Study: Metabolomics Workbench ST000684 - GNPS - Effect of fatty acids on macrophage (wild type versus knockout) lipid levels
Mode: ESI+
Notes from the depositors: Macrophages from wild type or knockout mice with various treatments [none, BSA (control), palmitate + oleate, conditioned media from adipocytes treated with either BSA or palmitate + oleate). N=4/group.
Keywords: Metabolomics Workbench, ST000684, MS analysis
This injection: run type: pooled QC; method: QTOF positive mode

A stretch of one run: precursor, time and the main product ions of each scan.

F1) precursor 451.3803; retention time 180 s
MZ         height
---------------------
59.0597    170
141.1243   70
173.0755   39
284.2646   572
309.2317   156
391.2186   175
405.3882   238
415.3681   722
416.3741   451
419.3863   302
433.3640   1000
433.3971   184
434.2982   246
434.3553   461
434.3820   185

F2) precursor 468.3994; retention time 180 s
MZ         height
---------------------
89.0608    37
123.0826   16
133.0838   89
177.1142   31
279.2212   19
283.1765   293
293.2519   40
317.2841   51
387.3367   17
387.3590   17
391.3546   40
397.3519   51
405.3729   250
415.3588   407
433.3251   30
433.3692   496
451.3499   84
451.3769   195
451.4102   18
468.3953   1000

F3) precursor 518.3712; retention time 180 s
MZ         height
---------------------
159.0648   587
265.2667   36
381.2993   1000
441.3190   389
483.3739   30
501.3350   167
518.3741   883

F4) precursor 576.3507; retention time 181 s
MZ         height
---------------------
119.0853   262
133.0630   47
149.0196   38
150.0239   52
263.1303   72
279.1610   69
280.1648   72
281.1653   44
307.1170   51
397.1992   111
411.1747   96
411.1878   46
434.1747   42
522.4337   75
531.2747   1000
558.4692   114

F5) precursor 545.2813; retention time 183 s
MZ         height
---------------------
119.0869   35
131.0265   33
183.0425   169
229.0002   331
379.1035   106
398.3053   71
435.1699   1000
545.2756   650

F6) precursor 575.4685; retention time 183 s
MZ         height
---------------------
59.0635    26
149.0241   227
150.0258   61
161.1300   16
187.1407   15
205.0866   144
206.0864   80
265.2149   18
279.1569   239
280.1630   256
371.2449   14
389.3397   14
403.3547   22
425.3328   28
433.3444   42
443.2565   15
461.3790   23
539.4230   21
539.4455   42
557.4505   322
573.6075   17
575.4643   1000

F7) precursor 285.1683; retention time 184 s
MZ         height
---------------------
59.0657    45
72.0452    13
84.0732    39
84.0855    29
100.0405   132
109.0961   50
116.9567   23
131.0800   48
142.0849   143
155.0306   363
164.9973   54
181.0048   28
184.1046   14
200.0983   60
201.1236   210
229.1062   112
229.1233   48
243.1343   66
285.1694   1000

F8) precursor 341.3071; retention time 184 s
MZ         height
---------------------
59.0613    442
85.0631    133
152.0611   171
166.0741   124
167.0906   124
215.0275   264
220.9861   339
227.0737   145
228.0921   145
229.0380   389
247.0471   264
267.2339   157
280.9765   121
281.2298   121
281.2555   155
299.2546   125
301.1403   1000
305.0842   252
305.1974   126
309.2372   127
323.2270   259
323.2825   130

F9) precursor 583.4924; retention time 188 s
MZ         height
---------------------
59.0629    25
88.1112    9
101.1053   10
179.1297   21
219.1626   19
219.1738   21
297.1180   22
297.1399   11
483.4032   21
525.3904   15
547.4861   22
548.4856   134
565.4896   83
566.4420   91
566.4796   30
583.4909   1000

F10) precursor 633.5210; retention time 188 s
MZ         height
---------------------
59.0622    134
241.0757   10
335.1774   18
339.2440   6
353.1913   6
353.2037   31
355.2046   18
367.2867   6
426.3364   40
469.3595   21
470.3613   14
498.1631   29
573.1516   16
575.3754   23
598.4169   24
598.4394   16
601.4886   32
615.1846   36
615.4557   81
616.1802   77
616.2050   12
633.5160   1000

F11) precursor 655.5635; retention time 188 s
MZ         height
---------------------
59.0620    87
393.0925   21
394.0868   21
526.1888   23
581.2457   35
582.2498   207
638.3078   704
655.5620   1000

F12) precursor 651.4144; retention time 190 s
MZ         height
---------------------
59.0618    37
266.1715   6
307.2423   18
326.2268   5
367.2774   120
367.3065   9
368.2834   8
399.2981   52
591.3557   6
591.3907   12
591.4145   12
591.5479   7
593.3652   7
598.5010   7
616.4488   6
619.4170   6
633.4234   6
633.5089   7
633.5344   11
651.4181   1000

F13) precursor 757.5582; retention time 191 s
MZ         height
---------------------
367.2840   43
413.2663   1000

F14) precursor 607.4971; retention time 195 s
MZ         height
---------------------
165.0907   48
301.1419   1000
323.2257   526
329.2426   635
431.3995   91
572.4666   41
589.4904   31
607.4952   713

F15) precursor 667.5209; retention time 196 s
MZ         height
---------------------
88.1131    37
129.0571   54
259.1902   40
280.1506   50
301.1396   40
309.1952   32
309.2125   67
323.2260   747
370.3556   38
371.3123   86
372.3159   137
383.2583   33
388.3398   59
389.3497   66
413.2706   68
607.3634   90
607.3989   98
607.4959   1000
650.4447   42
667.5204   877

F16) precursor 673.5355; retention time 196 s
MZ         height
---------------------
227.1270   304
329.2438   1000
367.2806   147
382.2281   140
394.2956   274
395.3026   223
399.2373   306
400.2341   424
467.3724   155
468.3646   196
468.3861   210
483.3742   258
484.3698   561
613.4238   188
613.4567   177
613.5084   796
613.5313   146
638.4528   389
638.4728   391
638.4985   142
656.4615   262
656.4866   314

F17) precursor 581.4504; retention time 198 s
MZ         height
---------------------
59.0607    90
59.0694    13
184.0732   20
191.1544   16
219.1770   13
246.2292   9
301.1427   133
302.1445   212
303.1454   161
303.1734   16
417.1734   12
525.3663   85
527.4638   34
527.4930   14
545.4843   62
545.5066   35
546.4826   21
546.5215   14
563.4987   63
564.3633   53
579.5651   7
581.4518   1000

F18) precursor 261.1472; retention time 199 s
MZ         height
---------------------
98.9751    1000
99.9797    237
139.9969   316
141.0069   238
159.0019   168
159.0366   67
159.9985   287
160.0092   68
160.0380   338
163.1505   34
177.0710   71
179.1100   107
200.0534   38
201.0648   417
242.9851   42
243.1601   83

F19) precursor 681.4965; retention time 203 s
MZ         height
---------------------
89.0607    25
117.0938   7
133.0844   37
155.0922   10
177.1117   39
265.1594   13
301.1387   8
309.1878   8
341.3320   10
385.3773   17
397.2396   7
546.8345   17
552.3438   11
575.9160   6
619.4446   6
621.3712   18
650.9755   9
663.4476   41
672.9841   177
673.4753   23
681.4963   1000

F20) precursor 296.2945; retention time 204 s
MZ         height
---------------------
121.0276   35
149.0227   1000
205.0858   168
279.1601   191
296.2945   81

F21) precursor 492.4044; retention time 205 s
MZ         height
---------------------
101.1061   43
102.1277   1000
149.0210   33
251.0484   88
307.1131   91
363.1711   217
411.3074   34
419.2391   173
457.3591   78
475.3000   420
492.4055   811

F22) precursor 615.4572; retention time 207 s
MZ         height
---------------------
89.0608    23
133.0858   36
161.1254   9
177.1110   21
221.1351   15
246.2311   11
264.2405   15
265.1653   13
281.2419   37
282.2504   37
317.2674   28
318.2693   28
440.3406   16
480.7985   14
534.4901   9
580.4841   10
580.5042   22
591.3474   10
598.5032   41
606.9383   106
607.4364   46
615.4559   1000

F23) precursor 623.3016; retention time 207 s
MZ         height
---------------------
59.0622    71
184.0735   20
187.0726   6
327.0823   7
345.1463   9
439.3597   5
481.2372   5
519.1576   6
560.4388   6
563.2126   18
563.3580   22
563.3993   8
578.4603   12
588.5117   18
605.4393   8
606.4581   10
606.4685   6
606.5345   6
623.3038   1000

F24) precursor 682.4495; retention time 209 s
MZ         height
---------------------
59.0635    53
119.0857   24
369.3538   40
413.2560   23
429.1962   19
531.2651   88
531.2916   28
545.2911   21
578.2081   22
619.3868   45
619.4342   28
622.1917   47
622.4659   23
637.3124   75
647.5159   17
651.3880   23
664.4698   29
665.3324   65
665.3585   91
665.3963   21
665.5017   24
682.4559   1000

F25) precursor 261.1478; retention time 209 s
MZ         height
---------------------
98.9757    1000
99.9763    252
107.0656   31
140.0007   150
141.0014   121
141.0346   70
158.9965   100
159.0309   166
159.9999   67
160.0346   452
200.0195   42
201.0258   107
201.0639   70
226.1818   178
244.1242   62

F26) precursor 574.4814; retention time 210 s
MZ         height
---------------------
149.0218   493
205.0840   370
277.2169   136
279.1586   1000
279.2291   98
296.1895   38
521.4324   64
539.4382   155
557.4561   628
574.4770   912

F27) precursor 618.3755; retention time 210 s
MZ         height
---------------------
88.1122    185
133.0825   30
213.1079   10
219.1660   10
327.1821   9
338.2358   9
339.3416   67
340.3387   42
340.3604   16
358.2735   10
411.3071   24
419.3902   14
441.3132   18
455.3409   16
583.4205   15
583.5032   12
590.3710   17
600.4541   38
601.4688   8
609.9236   21
616.4680   14
618.3781   1000

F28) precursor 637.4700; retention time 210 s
MZ         height
---------------------
59.0630    13
89.0600    20
133.0853   42
177.1109   32
221.1396   18
265.1610   9
309.1847   13
337.0330   15
341.3490   17
353.2320   11
385.3764   21
393.0809   16
502.8233   11
503.3215   18
525.1725   36
577.2247   23
577.3087   14
577.3889   17
581.2443   175
628.9507   116
629.4589   68
637.4706   1000

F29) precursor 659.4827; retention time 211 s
MZ         height
---------------------
59.0604    10
129.1056   21
133.0858   12
213.1050   10
227.1227   18
269.1941   19
301.1401   63
350.0580   9
381.2905   22
385.2131   21
386.2176   29
413.2784   24
416.2211   10
484.3581   22
597.3757   12
599.4427   60
600.4827   16
623.4509   28
624.4579   77
642.4722   38
650.9559   30
659.4742   1000

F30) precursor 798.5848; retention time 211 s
MZ         height
---------------------
149.0216   179
167.0329   51
184.0723   39
261.1495   31
279.1571   78
391.2838   1000
408.3132   47
780.5550   254
798.5756   318

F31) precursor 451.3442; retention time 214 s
MZ         height
---------------------
59.0611    193
60.0654    44
60.0823    47
61.0699    9
135.1184   18
149.0237   19
173.0738   70
181.0829   21
281.2406   13
350.1645   22
419.3672   16
433.3632   49
434.3558   37
451.3452   1000

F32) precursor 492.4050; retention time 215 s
MZ         height
---------------------
101.1067   37
102.1274   1000
149.0224   36
251.0439   31
306.1254   35
362.1860   38
363.1726   234
391.2811   39
411.0883   38
419.2363   126
457.3821   32
475.3028   310
492.4053   760

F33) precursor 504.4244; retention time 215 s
MZ         height
---------------------
59.0616    37
149.0222   66
164.0865   50
165.0893   40
313.2802   86
324.2365   32
327.2943   84
337.2228   41
391.2719   43
428.3655   1000
446.3792   467
469.3512   527
487.3081   58
504.4282   586

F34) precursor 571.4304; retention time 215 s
MZ         height
---------------------
89.0602    34
133.0856   48
155.0961   8
177.1111   39
199.1248   8
221.1371   20
265.1678   9
297.3201   11
309.1956   7
397.2448   9
413.2626   41
428.2665   22
436.7780   26
490.4632   9
518.4733   11
536.3880   9
536.4706   8
554.4012   10
554.4969   13
562.9183   205
563.4205   76
571.4311   1000

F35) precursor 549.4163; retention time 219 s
MZ         height
---------------------
89.0599    50
133.0852   78
177.1109   53
204.9792   18
221.1368   33
251.2014   15
265.1616   19
280.2451   15
317.1050   48
353.2179   16
385.3684   29
406.2451   59
414.7647   36
489.2526   127
532.2788   32
532.3898   13
532.4451   47
532.8870   14
540.9031   304
541.4024   105
547.6562   20
549.4171   1000

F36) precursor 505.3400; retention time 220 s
MZ         height
---------------------
59.0620    184
89.0602    104
115.0867   33
133.0851   128
177.1106   98
199.1205   36
221.1399   46
265.1619   53
353.2183   31
362.2191   90
370.7365   34
423.3398   31
429.3639   111
447.3788   88
469.4019   31
470.3582   121
487.4160   31
488.3625   79
496.8759   781
497.3808   109
503.3083   44
505.3416   1000

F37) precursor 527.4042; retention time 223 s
MZ         height
---------------------
57.0715    13
59.0616    13
71.0900    18
89.0598    39
133.0838   52
134.0885   14
177.1123   48
199.1263   13
221.1449   30
265.1616   15
341.3361   26
384.2284   47
385.3568   14
392.7551   38
459.2886   25
465.2638   21
492.4574   58
503.2912   43
510.4038   81
518.8829   324
519.3986   87
527.4035   1000

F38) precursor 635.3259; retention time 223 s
MZ         height
---------------------
59.0603    16
163.1113   34
219.1747   69
223.0472   25
241.1996   15
250.1861   10
271.2039   20
279.1101   23
301.1451   11
335.1681   23
361.0949   25
417.1444   13
467.1344   96
493.1973   8
523.2010   204
579.2659   270
635.3257   1000

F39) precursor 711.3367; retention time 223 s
MZ         height
---------------------
59.0618    67
266.9723   28
301.1500   9
413.2546   18
432.2544   14
433.3597   44
537.9988   8
609.1671   9
651.3016   9
651.3538   35
666.3558   13
694.4376   14
694.4846   45
711.3381   1000

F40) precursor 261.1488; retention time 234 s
MZ         height
---------------------
54.9887    70
98.9761    1000
99.9794    385
139.9983   187
141.0010   169
141.0918   37
158.9918   179
159.0329   119
159.9959   319
160.0084   80
160.0343   313
160.0477   80

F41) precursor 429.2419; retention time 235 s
MZ         height
---------------------
59.0637    88
102.1360   6
114.0582   9
118.1261   13
165.0900   33
220.9982   7
238.9888   5
279.2263   6
281.1376   6
296.2676   8
309.0500   17
341.0315   30
376.3472   11
383.3313   16
385.1712   7
394.3555   12
394.3769   18
394.3923   14
412.3473   49
412.3726   42
412.4044   16
429.2418   1000

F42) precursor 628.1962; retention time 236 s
MZ         height
---------------------
207.0302   64
223.0635   230
266.9989   207
281.0519   155
297.0845   76
341.0168   188
355.0695   808
355.2116   41
371.1018   1000
429.0909   136
445.1215   251
453.3588   80
593.1624   57
611.1724   65
628.1967   718

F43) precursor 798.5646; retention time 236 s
MZ         height
---------------------
149.0223   164
167.0330   63
184.0718   155
261.1483   37
279.1575   74
391.2844   1000
408.3090   32
780.5536   815
798.5643   736

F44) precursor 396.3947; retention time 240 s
MZ         height
---------------------
59.0627    1000
88.1130    52
118.0885   44
118.1241   30
149.0221   40
172.0412   34
284.1629   32
295.1875   62
364.3365   41
379.3030   85
379.3321   58
379.3600   42
396.3951   909

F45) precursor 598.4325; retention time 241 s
MZ         height
---------------------
219.1776   27
317.1832   40
405.3726   835
429.3686   32
447.3809   46
447.4210   31
501.3913   49
527.3792   38
527.4823   200
531.4461   31
545.3939   136
545.4933   302
563.4536   46
563.5038   255
581.3996   43
581.4175   37
581.5159   421
598.4300   1000

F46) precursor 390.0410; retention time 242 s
MZ         height
---------------------
67.0541    66
71.0913    68
111.0383   149
130.0564   115
149.0240   234
167.0264   78
197.2247   170
243.1924   94
259.2297   211
277.2560   101
309.2836   71
311.2967   1000
341.3033   540
341.3185   74
355.2426   114
355.2573   57
355.2785   76
355.3131   76
372.3236   194
373.2516   117
373.2807   292
373.3156   598

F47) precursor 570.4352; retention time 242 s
MZ         height
---------------------
133.0615   122
177.0901   1000
237.2283   77
281.2461   50
371.1929   58
371.2131   75
377.3434   155
414.9610   122
428.9803   103
471.4725   130
489.4672   431
489.4872   192
499.4464   156
507.4567   67
507.4878   112
517.4618   632
535.4493   114
535.4714   379
552.2115   94
552.4553   70
552.5151   187
553.4826   482

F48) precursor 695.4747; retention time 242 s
MZ         height
---------------------
219.1741   1000
224.1063   48
242.1174   72
404.2296   70
575.4542   31
580.5378   512
622.3868   71
678.4543   453
695.4807   760

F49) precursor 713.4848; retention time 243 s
MZ         height
---------------------
163.1080   158
163.1191   63
219.1720   626
323.1560   50
323.1865   133
376.3296   90
413.2679   138
416.1493   57
435.3399   58
457.2751   59
472.1873   81
472.2076   188
472.2213   54
528.2650   1000
530.4464   64
584.3353   67
653.4289   118
655.4653   95
678.4815   72
696.4142   122
696.4453   73
696.5258   220

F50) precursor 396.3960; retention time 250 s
MZ         height
---------------------
59.0620    768
118.0869   39
118.1252   36
338.3387   30
351.3500   32
364.3220   31
378.3282   25
378.3731   42
379.2770   38
379.3655   45
396.3937   1000

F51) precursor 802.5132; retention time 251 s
MZ         height
---------------------
59.0622    34
184.0695   52
327.1913   28
393.2901   33
394.2941   11
413.2618   42
465.3667   7
524.3232   7
701.4374   8
717.3727   8
742.2783   11
742.5513   21
743.4574   6
743.4862   8
766.5603   6
767.4524   9
784.5124   9
784.5725   158
785.4431   11
785.4550   7
785.4896   20
802.5144   1000

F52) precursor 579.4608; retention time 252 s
MZ         height
---------------------
301.1404   738
543.4802   38
544.4806   38
561.4896   59
562.4931   153
579.4591   1000

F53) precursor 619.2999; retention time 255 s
MZ         height
---------------------
117.0095   14
361.1552   12
417.2112   6
507.1668   6
533.2200   15
563.2336   39
589.2836   115
617.3312   6
619.2938   1000

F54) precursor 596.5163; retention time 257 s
MZ         height
---------------------
89.0603    38
133.0825   57
177.1113   45
327.2008   66
341.3413   37
507.4690   35
515.4859   66
533.4984   36
543.4547   40
543.4797   198
561.4555   123
561.4886   371
579.4009   144
579.4894   1000

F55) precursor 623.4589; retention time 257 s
MZ         height
---------------------
59.0626    26
155.1086   6
216.1078   7
233.0703   12
233.0813   12
285.1696   12
301.1377   8
312.3242   11
327.0962   26
447.4281   14
481.3261   11
511.2660   11
535.3885   7
588.5206   39
605.5118   20
606.2693   12
606.2963   15
606.3228   17
606.3937   16
606.5172   48
621.5057   12
623.4557   1000

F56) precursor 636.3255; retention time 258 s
MZ         height
---------------------
563.2291   33
589.2834   102
619.2932   1000
636.3269   132

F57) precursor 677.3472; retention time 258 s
MZ         height
---------------------
59.0620    84
101.1065   42
184.0757   65
339.3438   38
398.3080   45
413.2466   35
579.5166   49
579.5622   56
616.1750   41
616.1964   47
617.1827   1000
617.2817   48
617.3989   64
617.4308   90
617.4598   50
677.3468   748

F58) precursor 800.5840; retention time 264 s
MZ         height
---------------------
184.0721   165
782.5692   1000
800.5774   587

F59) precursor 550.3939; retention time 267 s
MZ         height
---------------------
165.0896   566
205.1210   17
317.1109   19
318.1184   17
429.3734   277
489.2491   17
490.2587   82
497.4382   19
515.4434   34
533.4575   87
550.3978   1000

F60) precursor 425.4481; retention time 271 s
MZ         height
---------------------
59.0610    33
88.0792    63
88.1116    1000
102.1295   43
133.0905   34
147.1240   46
235.2505   98
239.1541   87
240.1507   72
393.3342   43
393.3540   160
407.2555   130
407.3909   63
408.3183   34
408.3480   34

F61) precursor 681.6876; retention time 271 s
MZ         height
---------------------
59.0616    31
344.3481   229
377.0854   32
621.3116   1000
621.4402   31
622.3190   55
625.4000   43
664.4659   61
681.6874   56

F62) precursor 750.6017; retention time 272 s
MZ         height
---------------------
184.0717   32
413.2657   1000
750.5992   379

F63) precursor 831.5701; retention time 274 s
MZ         height
---------------------
184.0725   79
219.1724   68
231.1759   112
301.1476   12
413.2691   285
441.2971   197
460.1474   14
516.2169   17
553.4107   13
771.3214   10
796.4653   10
796.5143   10
814.5151   10
831.5635   1000
